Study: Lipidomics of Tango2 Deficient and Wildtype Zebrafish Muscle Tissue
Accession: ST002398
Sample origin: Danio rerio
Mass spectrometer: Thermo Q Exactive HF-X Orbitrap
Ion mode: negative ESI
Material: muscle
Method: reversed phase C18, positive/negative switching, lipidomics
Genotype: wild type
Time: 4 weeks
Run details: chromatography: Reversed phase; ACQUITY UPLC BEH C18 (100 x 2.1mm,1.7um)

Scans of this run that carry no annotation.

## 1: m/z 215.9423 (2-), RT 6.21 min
# m/z, rel. int.
125.872, 100
157.863, 29
126.881, 7
172.992, 3
170.870, 3
219.065, 3
61.987, 2
122.893, 2
219.090, 2
127.869, 2
170.886, 2
60.574, 2
234.508, 1
145.533, 1

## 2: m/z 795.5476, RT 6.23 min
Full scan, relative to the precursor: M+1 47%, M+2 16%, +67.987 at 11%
# m/z, rel. int.
281.249, 100
795.547, 53
513.290, 9
96.960, 3
599.060, 3
55.980, 3
144.010, 2
532.528, 2
473.446, 2
57.057, 2

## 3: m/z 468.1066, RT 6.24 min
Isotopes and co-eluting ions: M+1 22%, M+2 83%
# m/z, rel. int.
160.842, 100
468.105, 30
98.955, 7
96.959, 5
409.120, 5
125.873, 3
433.141, 3
98.963, 2
338.234, 2
391.765, 2
154.172, 2
349.033, 2
128.877, 2
410.262, 2
125.113, 1

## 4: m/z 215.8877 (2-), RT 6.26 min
# m/z, rel. int.
125.872, 100
157.863, 27
126.880, 6
170.871, 3
60.928, 3
61.987, 2
127.870, 1
156.896, 1
104.052, 1
93.323, 1
225.550, 1
57.579, 1
110.538, 1
145.797, 1
63.786, 1

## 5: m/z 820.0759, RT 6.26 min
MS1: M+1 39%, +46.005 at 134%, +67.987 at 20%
# m/z, rel. int.
820.075, 100
216.139, 78
216.166, 68
301.706, 32
62.017, 17
593.154, 15
612.244, 15
113.868, 15
289.110, 14
421.879, 14
382.827, 13
297.166, 13
74.109, 13

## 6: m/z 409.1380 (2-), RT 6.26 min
# m/z, rel. int.
409.138, 100
126.880, 52
125.872, 18
216.143, 10
128.877, 4
157.862, 3
388.991, 2
283.265, 2
60.726, 2
368.986, 2
301.659, 1
96.959, 1
64.962, 1
302.987, 1
348.992, 1
188.088, 1
101.336, 1
112.718, 1

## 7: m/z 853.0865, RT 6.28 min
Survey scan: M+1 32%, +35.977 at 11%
# m/z, rel. int.
853.094, 100
281.248, 26
213.014, 24
140.055, 13

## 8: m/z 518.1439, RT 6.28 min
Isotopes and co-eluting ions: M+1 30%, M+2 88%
# m/z, rel. int.
409.138, 100
215.042, 85
125.872, 43
60.932, 18
126.881, 15
162.839, 15
215.068, 14
160.842, 13
482.167, 9
157.863, 8
445.696, 7

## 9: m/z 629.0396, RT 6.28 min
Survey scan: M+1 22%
# m/z, rel. int.
629.040, 100
219.023, 4
218.999, 2
416.027, 2
462.973, 2
609.023, 2
286.358, 2
96.047, 2
211.047, 1
63.017, 1

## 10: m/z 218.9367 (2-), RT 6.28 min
# m/z, rel. int.
160.842, 100
174.989, 19
198.982, 16
201.835, 16
199.000, 15
178.993, 14
170.987, 10
202.887, 8
201.879, 7
129.867, 7
190.992, 6
154.992, 6
61.987, 6
60.927, 5
132.990, 5
184.876, 5
175.037, 5
128.870, 4
199.017, 4
159.893, 4
237.855, 3

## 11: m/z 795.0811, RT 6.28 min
# m/z, rel. int.
281.249, 100
513.289, 8
60.924, 6
96.959, 6
795.080, 4
702.139, 3
181.023, 2
369.268, 2
123.932, 2
202.120, 2
56.052, 2

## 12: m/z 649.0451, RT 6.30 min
# m/z, rel. int.
649.046, 100
435.023, 15
215.171, 7
215.197, 5
629.038, 3
580.051, 3
367.018, 2
387.025, 2
347.010, 1
521.020, 1
213.014, 1
164.202, 1
152.053, 1

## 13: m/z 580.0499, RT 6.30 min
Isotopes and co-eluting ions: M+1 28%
# m/z, rel. int.
580.050, 100
367.036, 8
218.133, 3
560.045, 3
559.035, 2
218.108, 2
491.044, 1
160.841, 1
540.034, 1
177.050, 1
266.227, 1
111.959, 1
175.202, 1

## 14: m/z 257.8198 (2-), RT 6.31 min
# m/z, rel. int.
221.843, 100
219.846, 47
215.975, 4
203.831, 2
257.820, 2

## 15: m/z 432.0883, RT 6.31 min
# m/z, rel. int.
162.839, 100
432.089, 31
160.842, 6
412.016, 4
60.927, 4
232.080, 4
200.042, 2
392.001, 2
231.076, 2
60.007, 2

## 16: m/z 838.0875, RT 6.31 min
# m/z, rel. int.
255.234, 100
60.924, 63
838.089, 45
769.529, 41
702.195, 28
826.691, 26
357.905, 26
770.547, 25
359.016, 22
245.182, 19

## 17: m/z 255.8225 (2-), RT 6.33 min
# m/z, rel. int.
219.846, 100
217.850, 2
255.822, 2
215.994, 1

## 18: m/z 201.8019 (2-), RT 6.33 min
# m/z, rel. int.
164.836, 100
201.802, 79
166.833, 32
159.893, 11
219.846, 6
141.868, 5
159.878, 2
219.035, 2
184.876, 1
61.987, 1

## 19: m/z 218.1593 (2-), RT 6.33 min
# m/z, rel. int.
127.869, 100
159.859, 32
215.672, 28
158.846, 14
174.990, 9
128.877, 8
199.000, 6
198.981, 6
60.781, 6
181.897, 5
178.993, 5
172.868, 5
168.001, 5
170.987, 5
158.892, 4
175.037, 4
182.882, 3
190.992, 3
61.987, 3
132.990, 3
70.683, 3
156.964, 3
173.997, 2
169.648, 2
170.363, 2
110.325, 2
73.146, 2
128.054, 2
99.061, 2
200.775, 2
236.773, 2

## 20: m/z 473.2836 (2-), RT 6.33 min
# m/z, rel. int.
473.284, 100
215.657, 23
164.836, 16
215.683, 12
60.780, 6
160.842, 4
452.998, 4
66.014, 3
205.159, 3
119.242, 3
450.122, 3
107.933, 3
67.495, 3
80.760, 3
52.062, 3
65.193, 3

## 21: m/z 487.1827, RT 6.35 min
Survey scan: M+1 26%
# m/z, rel. int.
259.107, 100
73.040, 58
487.183, 50
219.001, 21
85.040, 8
259.135, 8
414.138, 8
466.986, 6
173.058, 6
56.038, 5
239.949, 5

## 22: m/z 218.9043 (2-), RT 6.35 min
# m/z, rel. int.
160.842, 100
174.990, 39
199.000, 25
198.981, 22
178.993, 19
201.834, 15
170.987, 15
190.991, 12
129.867, 11
132.990, 9
175.037, 9
158.893, 8
61.987, 6
202.887, 6
154.992, 6
172.883, 6
201.880, 6
60.926, 5
135.025, 5
184.877, 5
128.869, 4
127.870, 4
144.541, 4
157.884, 4
178.227, 4
106.999, 4
179.009, 4
171.004, 4
103.848, 4
79.420, 4

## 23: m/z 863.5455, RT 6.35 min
# m/z, rel. int.
213.014, 100
702.240, 79
60.929, 73
60.926, 46
367.017, 36
352.079, 34
67.917, 33
199.899, 32
405.915, 31

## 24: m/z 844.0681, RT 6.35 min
# m/z, rel. int.
60.925, 100
702.304, 73
138.952, 47
495.466, 41
723.939, 41
315.285, 38
329.291, 37
68.074, 33

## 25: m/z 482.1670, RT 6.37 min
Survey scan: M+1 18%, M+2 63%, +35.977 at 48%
# m/z, rel. int.
409.138, 100
125.872, 51
126.880, 21
157.863, 11
155.883, 6
168.891, 6
482.167, 3
60.928, 3
141.867, 2
283.265, 2
204.111, 1
462.008, 1
448.192, 1
421.991, 1
81.895, 1
83.875, 1
57.947, 1
223.767, 1

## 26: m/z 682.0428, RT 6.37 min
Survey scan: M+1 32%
# m/z, rel. int.
453.034, 100
682.042, 69
213.014, 43
143.012, 25
219.105, 18
219.079, 11
650.051, 9
239.011, 9
632.353, 6
398.876, 6
356.821, 5
68.935, 5

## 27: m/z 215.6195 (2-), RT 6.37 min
# m/z, rel. int.
125.872, 100
157.863, 29
194.987, 8
126.880, 7
219.096, 6
166.992, 5
182.859, 3
170.871, 3
128.995, 3
195.006, 3
61.987, 3
122.893, 2
159.041, 2
60.575, 2
153.128, 2
197.118, 2
127.870, 1
53.872, 1
123.934, 1
164.995, 1
58.703, 1

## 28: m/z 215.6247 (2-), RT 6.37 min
# m/z, rel. int.
125.872, 100
157.863, 28
194.988, 11
126.880, 8
166.992, 5
182.860, 4
170.871, 4
60.926, 3
61.987, 3
128.996, 3
197.118, 3
60.929, 2
122.894, 2
195.006, 2
153.128, 2
116.995, 2
159.042, 1
239.528, 1
198.564, 1
195.990, 1
77.796, 1
134.639, 1

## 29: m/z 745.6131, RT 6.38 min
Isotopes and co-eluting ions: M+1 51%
# m/z, rel. int.
60.923, 100
701.560, 74
174.959, 59
60.926, 51

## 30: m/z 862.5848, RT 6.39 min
# m/z, rel. int.
219.096, 100
213.014, 41

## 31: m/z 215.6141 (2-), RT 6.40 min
# m/z, rel. int.
125.872, 100
157.862, 28
194.987, 10
126.880, 9
166.992, 7
182.859, 5
170.871, 4
195.006, 3
128.995, 3
219.084, 3
61.987, 3
122.894, 2
197.118, 2
60.933, 2
60.936, 2
219.112, 2
153.128, 2
68.077, 2
90.537, 2
130.993, 1
65.376, 1
77.509, 1
122.846, 1

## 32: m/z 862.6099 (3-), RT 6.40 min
# m/z, rel. int.
216.067, 100
216.093, 69
719.103, 20

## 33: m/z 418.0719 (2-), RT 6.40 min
# m/z, rel. int.
162.839, 100
418.075, 27
60.928, 6
160.842, 5
383.104, 3
142.677, 2
125.873, 2
100.957, 2
53.375, 2
224.195, 2
52.051, 2
70.729, 2

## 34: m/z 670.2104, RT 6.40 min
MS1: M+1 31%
# m/z, rel. int.
162.839, 100
670.205, 19
418.074, 12
160.841, 8
60.924, 7
125.096, 6
255.233, 5
524.334, 3
187.097, 3

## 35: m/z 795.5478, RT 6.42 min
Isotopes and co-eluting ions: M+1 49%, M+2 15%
# m/z, rel. int.
281.249, 100
795.549, 40
96.959, 5
513.296, 5
563.111, 3
560.316, 3
711.534, 2
85.020, 2
78.986, 2
374.963, 2
169.951, 2
65.901, 2

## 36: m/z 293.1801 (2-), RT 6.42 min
# m/z, rel. int.
293.180, 100
96.959, 46
272.997, 5
252.988, 4
60.928, 2
244.982, 2
233.005, 1
92.995, 1
296.905, 1
103.919, 1
89.290, 1
146.109, 1
231.045, 1
199.637, 1
59.980, 1
51.572, 1

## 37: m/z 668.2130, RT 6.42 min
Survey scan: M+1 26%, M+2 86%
# m/z, rel. int.
160.842, 100
668.212, 16
416.076, 10
60.929, 5
60.926, 4
255.234, 4
379.342, 3
305.058, 2

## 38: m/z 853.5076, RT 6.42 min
# m/z, rel. int.
281.250, 100
711.052, 65
795.542, 55
60.933, 50
60.936, 33
168.055, 28
173.921, 28
310.368, 26
130.959, 22

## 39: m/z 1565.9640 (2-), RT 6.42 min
# m/z, rel. int.
301.651, 100
711.210, 56
1611.904, 42
456.700, 37
619.532, 37
142.015, 34

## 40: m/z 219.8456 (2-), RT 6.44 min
# m/z, rel. int.
219.846, 100
160.842, 15
201.835, 2
216.153, 2
202.887, 1
184.876, 1
129.866, 1
201.880, 1
166.866, 1
